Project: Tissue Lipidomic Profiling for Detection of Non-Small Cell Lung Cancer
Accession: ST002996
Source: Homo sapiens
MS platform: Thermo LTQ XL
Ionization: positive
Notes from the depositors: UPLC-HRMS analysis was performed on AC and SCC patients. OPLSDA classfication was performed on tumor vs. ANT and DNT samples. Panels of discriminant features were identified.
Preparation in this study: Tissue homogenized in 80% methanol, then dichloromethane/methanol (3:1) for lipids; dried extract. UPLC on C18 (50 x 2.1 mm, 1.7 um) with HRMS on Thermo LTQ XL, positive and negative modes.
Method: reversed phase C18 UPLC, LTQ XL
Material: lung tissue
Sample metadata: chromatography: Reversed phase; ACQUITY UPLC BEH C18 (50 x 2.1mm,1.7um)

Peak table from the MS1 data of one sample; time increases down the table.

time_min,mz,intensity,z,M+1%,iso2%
8.25,719.6051,1.9e6,-,-,-
8.25,582.5086,1.0e6,-,-,-
8.25,810.5347,6.0e5,-,-,-
8.25,758.5098,4.7e5,-,-,-
8.25,566.4261,3.7e5,-,-,-
8.25,721.6117,3.1e5,-,-,-
8.25,383.3300,2.3e5,-,-,-
8.25,133.0793,1.5e5,-,-,-
8.27,747.5987,1.3e6,-,-,-
8.27,810.5195,7.6e5,1,56,-
8.27,736.5409,6.9e5,-,-,-
8.27,834.5164,5.8e5,-,-,-
8.27,709.5142,5.4e5,-,-,-
8.27,336.3255,5.1e5,-,-,-
8.27,738.5432,4.9e5,-,-,-
8.27,118.0652,3.1e5,-,-,-
8.27,120.0476,2.2e5,-,-,-
8.27,224.1278,1.9e5,-,-,-
8.27,396.8012,1.6e5,-,-,-
8.30,860.6143,2.6e6,1,55,-
8.30,658.5380,2.1e6,1,60,-
8.30,638.6544,5.6e5,1,50,-
8.30,908.6107,4.2e5,-,-,-
8.30,181.3810,2.7e5,-,-,-
8.30,847.6363,2.6e5,-,-,-
8.30,208.6482,1.4e5,-,-,-
8.30,102.1002,1.4e5,-,-,-
8.33,675.5133,1.1e6,-,-,-
8.33,102.1316,8.0e5,-,-,-
8.33,502.2926,4.8e5,-,-,-
8.33,778.5925,4.5e5,-,-,-
8.33,102.1327,4.3e5,-,-,-
8.33,624.6388,3.7e5,-,-,-
8.33,202.6482,2.3e5,-,-,-
8.33,102.1395,1.9e5,-,-,-
8.36,583.5084,2.1e6,1,50,-
8.36,484.2819,1.2e6,1,35,-
8.36,746.5093,1.1e6,1,51,-
8.36,181.1301,5.9e5,-,-,-
8.36,313.2729,4.6e5,-,-,-
